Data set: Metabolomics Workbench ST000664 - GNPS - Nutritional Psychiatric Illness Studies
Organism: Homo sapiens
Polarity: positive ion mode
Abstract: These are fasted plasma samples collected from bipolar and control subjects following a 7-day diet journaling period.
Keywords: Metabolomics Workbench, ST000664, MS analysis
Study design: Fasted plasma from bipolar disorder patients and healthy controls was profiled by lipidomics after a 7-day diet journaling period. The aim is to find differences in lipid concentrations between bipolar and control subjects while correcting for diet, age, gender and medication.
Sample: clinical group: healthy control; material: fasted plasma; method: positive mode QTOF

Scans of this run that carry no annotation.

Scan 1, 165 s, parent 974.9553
ProductMz  Intensity
---------------------
525.189    2
581.223    3
581.248    12
637.301    100
638.307    14
638.347    2
639.306    6
640.292    3
640.315    2
640.343    2
654.304    3
654.322    3
654.343    8
659.284    68
660.307    3
974.956    39

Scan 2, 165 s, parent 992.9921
ProductMz  Intensity
---------------------
581.246    11
637.306    100
638.305    7
654.315    8
654.335    8
659.282    10
695.362    73
696.378    5
992.982    12

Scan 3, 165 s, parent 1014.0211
ProductMz  Intensity
---------------------
100.111    3
376.343    3
525.168    3
581.243    21
582.238    6
637.303    100
637.349    5
637.377    2
638.310    31
654.308    4
654.333    12
654.362    2
655.324    5
655.352    3
659.305    2
695.387    3
696.396    2
736.407    82
737.407    49
974.913    3
975.426    10
1014.017   23

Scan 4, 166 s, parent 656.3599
ProductMz  Intensity
---------------------
526.181    3
527.182    7
582.243    9
583.247    35
638.306    4
639.310    100

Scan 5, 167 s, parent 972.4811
ProductMz  Intensity
---------------------
581.243    17
637.303    100
638.296    4
654.323    25
972.479    20

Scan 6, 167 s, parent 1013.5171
ProductMz  Intensity
---------------------
100.111    4
253.080    3
376.317    9
377.222    3
377.271    3
377.337    4
525.184    4
581.244    9
613.140    5
637.303    100
637.334    5
637.347    9
654.309    8
654.336    4
659.264    4
659.294    34
695.354    6
736.361    6
736.420    85
831.339    6
893.256    36
893.298    14
951.317    28
951.491    7
953.417    7
953.481    10
1013.529   9

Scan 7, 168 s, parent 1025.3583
ProductMz  Intensity
---------------------
116.964    3
195.036    55
329.010    2
371.054    66
389.064    100
831.331    6
831.528    3
965.543    2
1025.363   15

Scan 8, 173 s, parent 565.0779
ProductMz  Intensity
---------------------
116.968    4
195.036    25
268.949    4
310.993    5
329.008    13
353.040    3
371.054    100
565.079    9

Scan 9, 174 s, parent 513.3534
ProductMz  Intensity
---------------------
178.001    10
390.970    3
453.323    3
468.294    66
478.401    2
513.353    100

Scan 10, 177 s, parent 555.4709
ProductMz  Intensity
---------------------
59.064     30
73.049     4
195.046    7
207.034    6
208.035    5
208.045    2
208.060    4
223.063    14
224.057    2
224.065    7
224.085    2
250.963    2
266.991    11
268.001    12
279.244    2
281.048    26
282.045    17
282.061    2
355.066    18
355.077    11
356.068    42
371.100    32
372.098    57
391.017    3
451.216    7
495.341    4
538.464    3
555.471    100

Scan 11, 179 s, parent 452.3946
ProductMz  Intensity
---------------------
59.063     5
71.088     3
89.063     11
100.110    3
133.086    27
149.019    2
177.115    5
195.036    5
195.115    2
239.149    96
258.280    6
271.941    2
315.304    4
317.187    3
399.323    8
417.291    2
417.356    14
434.359    10
435.345    8
435.365    43
435.398    4
452.392    100

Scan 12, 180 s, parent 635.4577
ProductMz  Intensity
---------------------
59.062     4
195.036    1
337.202    3
337.216    1
355.219    21
373.225    5
383.299    1
383.311    2
399.317    2
509.310    1
515.330    1
555.460    1
575.140    1
575.231    1
575.405    1
635.455    100

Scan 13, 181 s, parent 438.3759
ProductMz  Intensity
---------------------
59.063     23
89.060     16
97.109     4
100.116    2
125.099    3
133.085    16
133.095    6
149.026    8
169.029    7
177.111    4
195.036    4
195.042    5
195.123    4
221.145    4
239.147    100
255.971    4
256.964    4
276.972    4
393.977    5
403.219    2
403.252    12
403.311    4
403.335    6
403.360    10
420.309    2
420.369    7
421.265    5
421.357    46

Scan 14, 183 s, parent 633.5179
ProductMz  Intensity
---------------------
59.063     28
88.939     1
181.093    1
195.063    3
197.049    2
341.323    1
351.177    2
353.190    3
353.221    5
427.139    1
435.180    2
436.153    2
491.202    9
491.232    1
571.194    3
573.344    2
575.466    1
615.423    5
616.143    2
616.199    2
633.514    100

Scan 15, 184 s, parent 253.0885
ProductMz  Intensity
---------------------
59.063     33
88.937     2
114.952    3
116.969    66
134.978    5
152.988    2
195.036    100
253.090    13

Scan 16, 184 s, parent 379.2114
ProductMz  Intensity
---------------------
101.063    12
149.022    25
154.930    21
154.940    22
172.944    12
196.947    13
198.962    17
201.050    26
214.958    100
217.026    18
256.960    50
256.992    10
258.956    40
258.972    50
259.192    10
260.960    40
274.964    10
279.098    21
280.097    62
318.976    11
319.202    6
379.216    42

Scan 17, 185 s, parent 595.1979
ProductMz  Intensity
---------------------
59.063     41
131.083    4
279.237    11
280.244    4
401.200    5
414.958    10
416.344    7
420.388    15
437.428    9
474.925    11
474.961    4
477.389    5
524.438    2
534.983    4
535.373    6
542.438    4
542.464    23
559.498    10
560.471    93
560.510    2
577.476    28
578.483    33
578.505    19
595.198    100

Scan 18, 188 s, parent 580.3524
ProductMz  Intensity
---------------------
116.967    11
134.978    2
195.036    100
580.352    20

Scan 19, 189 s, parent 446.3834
ProductMz  Intensity
---------------------
59.063     39
60.066     12
83.088     2
88.079     2
97.102     1
100.110    2
137.092    1
165.088    6
166.089    3
167.136    3
203.113    2
245.220    7
263.129    2
263.233    17
281.250    28
309.206    12
428.342    5
429.353    12
429.380    21
446.382    100

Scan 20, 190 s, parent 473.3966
ProductMz  Intensity
---------------------
59.063     4
70.069     3
88.078     50
116.968    18
195.038    100
195.085    3
237.082    29
244.202    5
279.094    58
292.999    5

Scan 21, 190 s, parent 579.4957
ProductMz  Intensity
---------------------
59.062     3
69.072     1
171.107    1
185.120    1
193.021    2
195.035    2
245.225    2
263.245    4
279.232    2
293.240    2
328.085    2
397.310    1
407.363    2
417.264    3
417.366    1
421.368    2
452.159    2
519.195    2
525.479    7
535.259    3
543.476    5
559.704    1
561.486    48
562.424    4
579.492    100

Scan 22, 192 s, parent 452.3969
ProductMz  Intensity
---------------------
59.062     11
89.063     6
100.109    3
107.972    3
127.111    3
133.086    22
135.121    3
145.122    2
151.099    4
177.106    5
195.030    4
239.151    100
279.230    4
319.271    4
367.280    7
390.265    6
417.247    4
417.312    2
417.356    16
417.373    16
434.385    4
435.316    2
435.374    66
452.391    81

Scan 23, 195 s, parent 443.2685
ProductMz  Intensity
---------------------
309.210    54
323.225    100
324.230    3
327.219    6
341.235    15
359.260    2
383.247    20
401.257    4
443.270    56

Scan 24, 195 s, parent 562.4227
ProductMz  Intensity
---------------------
104.107    4
184.069    2
217.018    90
218.021    26
279.231    2
309.206    3
367.277    4
368.271    4
368.290    7
441.988    3
443.277    4
502.300    7
545.265    2
562.423    100

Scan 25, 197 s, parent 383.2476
ProductMz  Intensity
---------------------
323.225    100
324.229    3
341.238    12
383.252    16

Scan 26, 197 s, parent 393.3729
ProductMz  Intensity
---------------------
59.061     2
71.088     2
117.122    3
149.024    54
167.032    5
191.180    4
195.039    7
199.156    6
217.017    53
306.924    17
335.270    10
335.304    5
351.305    4
352.307    62
352.327    38
357.235    10
375.327    10
376.262    100

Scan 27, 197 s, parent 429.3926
ProductMz  Intensity
---------------------
59.062     3
95.087     6
97.104     5
116.968    7
119.082    4
134.974    6
151.114    2
165.094    2
165.129    3
169.089    2
193.052    2
195.035    39
204.117    3
281.238    6
329.004    15
345.165    12
353.038    15
371.052    100
383.314    8
383.334    21
394.363    6
394.382    10

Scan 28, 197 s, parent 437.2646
ProductMz  Intensity
---------------------
59.063     86
175.100    8
243.078    23
243.094    14
256.966    100
261.109    5
316.987    26
396.258    52
396.293    17
419.304    24
419.392    6
437.266    75

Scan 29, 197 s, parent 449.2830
ProductMz  Intensity
---------------------
59.063     3
104.992    8
116.966    5
195.032    6
243.015    10
268.005    5
315.227    12
353.186    3
356.073    3
367.282    100
372.112    3
389.258    23
413.335    3
432.358    9

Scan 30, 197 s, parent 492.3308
ProductMz  Intensity
---------------------
100.113    17
125.000    11
251.045    32
307.111    71
363.173    78
380.192    6
401.235    6
419.227    49
419.258    23
474.344    4
475.293    100
475.310    27
475.320    18
475.396    21

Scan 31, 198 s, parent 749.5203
ProductMz  Intensity
---------------------
367.281    4
391.210    6
405.227    12
405.392    3
437.249    2
465.250    27
615.457    15
629.481    44
647.496    3
689.500    100
691.295    3
732.400    14
749.520    62

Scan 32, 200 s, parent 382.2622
ProductMz  Intensity
---------------------
149.018    3
237.022    2
323.223    100
324.226    13
341.230    9
341.247    4
382.263    27

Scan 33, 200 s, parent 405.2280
ProductMz  Intensity
---------------------
67.055     2
97.099     2
116.965    3
122.103    1
149.025    1
164.153    2
195.034    7
211.034    3
211.177    3
217.021    2
228.196    2
241.023    1
323.229    18
345.220    6
345.236    1
387.377    4
388.284    2
405.229    100

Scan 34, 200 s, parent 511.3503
ProductMz  Intensity
---------------------
59.063     56
195.041    19
217.021    29
325.022    5
370.331    20
390.976    100
450.991    11

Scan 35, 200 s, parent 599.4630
ProductMz  Intensity
---------------------
203.142    1
204.141    2
219.174    40
220.176    40
221.180    14
314.989    3
405.383    1
499.377    2
526.326    1
528.479    2
539.233    13
546.481    2
546.506    2
564.511    2
581.437    1
582.377    5
582.490    1
597.563    1
599.461    100

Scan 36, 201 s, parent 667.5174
ProductMz  Intensity
---------------------
88.076     16
309.211    25
323.225    49
327.233    2
341.234    9
383.259    3
473.360    4
473.374    2
563.246    2
563.266    2
607.383    2
607.493    44
607.544    2
607.555    5
667.519    100

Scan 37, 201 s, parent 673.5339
ProductMz  Intensity
---------------------
59.061     2
184.074    5
195.037    23
253.081    30
329.042    5
329.241    87
329.270    4
367.270    3
367.281    13
367.304    8
389.255    7
460.284    9
478.378    7
479.384    15
574.406    6
608.119    17
611.392    6
613.409    19
613.495    3
615.432    6
637.388    6
637.465    19
673.525    100

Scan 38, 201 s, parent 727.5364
ProductMz  Intensity
---------------------
253.088    3
309.214    16
323.226    18
341.239    3
383.239    3
383.269    7
442.011    3
442.999    10
443.262    23
443.312    5
443.354    4
461.270    2
533.428    2
607.488    18
607.510    8
607.535    2
664.486    2
667.516    100
667.565    3
685.531    3

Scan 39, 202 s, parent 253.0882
ProductMz  Intensity
---------------------
59.063     38
88.938     3
114.955    2
116.968    67
134.979    5
152.989    3
195.036    100
253.089    11

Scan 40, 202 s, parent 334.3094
ProductMz  Intensity
---------------------
69.074     5
81.069     6
83.087     1
93.067     1
95.090     6
107.085    3
109.104    5
116.971    7
119.086    7
121.106    9
133.109    3
137.132    2
140.067    14
140.081    3
146.869    11
148.887    13
168.131    3
191.206    2
226.219    4
232.973    24
232.990    15
252.232    8
281.256    17
317.197    9
317.283    47
317.306    23
334.309    100

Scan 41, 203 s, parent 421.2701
ProductMz  Intensity
---------------------
59.064     3
88.073     6
94.991     3
112.999    17
154.940    3
169.026    100
172.933    3
195.036    9
198.959    18
214.954    5
256.952    2
256.965    9
257.000    34
259.074    4
262.979    5
274.971    10
275.012    10
300.987    9
314.979    2
321.155    5
326.047    5
338.950    3
338.970    13
338.985    4
356.961    7
361.061    9
368.340    5
404.143    4

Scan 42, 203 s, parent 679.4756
ProductMz  Intensity
---------------------
100.113    13
101.119    1
184.074    15
185.076    3
195.037    2
395.063    2
485.420    1
517.227    1
517.264    1
575.389    3
619.209    1
619.409    3
619.451    9
621.394    3
641.442    3
643.446    2
677.286    3
679.481    100

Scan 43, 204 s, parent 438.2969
ProductMz  Intensity
---------------------
89.061     3
113.000    13
133.088    5
169.025    88
239.149    15
256.962    3
403.350    5
421.271    100
421.346    6
421.368    7
438.299    10

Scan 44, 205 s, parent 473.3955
ProductMz  Intensity
---------------------
59.065     7
88.077     62
116.970    26
134.979    3
195.035    100
228.202    2
237.081    26
244.187    10
253.093    5
279.092    60
308.966    6
413.033    3
413.259    15
473.394    83

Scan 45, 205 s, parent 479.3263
ProductMz  Intensity
---------------------
59.063     44
88.079     2
100.113    2
112.076    4
116.963    1
140.070    6
141.078    3
164.071    7
176.076    4
177.078    1
195.038    15
309.200    3
314.981    4
330.947    3
363.366    3
396.997    4
415.379    2
415.397    7
425.375    8
437.360    4
443.340    5
443.370    27
461.382    49
461.410    2
479.327    100

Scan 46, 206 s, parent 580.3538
ProductMz  Intensity
---------------------
100.113    15
116.968    16
134.986    2
184.072    4
195.036    100
254.123    3
544.484    4
545.430    2
545.459    2
562.486    5
562.508    5
563.446    3

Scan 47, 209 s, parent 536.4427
ProductMz  Intensity
---------------------
59.064     4
100.112    3
140.073    5
164.067    5
176.067    5
195.038    5
236.120    2
281.051    11
299.061    2
341.022    5
414.378    5
415.035    5
416.405    3
439.357    2
442.363    11
460.376    41
478.127    3
478.200    3
478.387    100
503.111    4
536.442    93

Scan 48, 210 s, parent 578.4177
ProductMz  Intensity
---------------------
104.105    3
174.131    1
184.070    9
195.034    4
258.117    1
392.376    2
428.366    1
479.383    2
542.466    3
559.456    3
560.386    1
560.420    12
560.460    6
560.493    2
560.522    1
561.473    12
578.412    100

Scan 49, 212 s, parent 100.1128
ProductMz  Intensity
---------------------
53.040     3
55.057     100
83.087     75
100.113    69

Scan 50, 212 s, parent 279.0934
ProductMz  Intensity
---------------------
77.040     1
98.976     60
116.984    1
149.023    26
158.013    1
158.996    35
159.032    24
171.037    2
173.051    3
177.007    3
177.044    2
201.046    42
205.088    3
219.019    4
219.054    11
219.090    4
279.092    100

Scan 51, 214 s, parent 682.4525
ProductMz  Intensity
---------------------
59.063     10
59.070     4
195.032    6
369.344    24
493.458    12
553.330    51
609.288    18
609.411    35
620.313    33
637.332    13
665.363    5
665.421    9
665.437    9
665.456    63
665.477    71
682.454    100
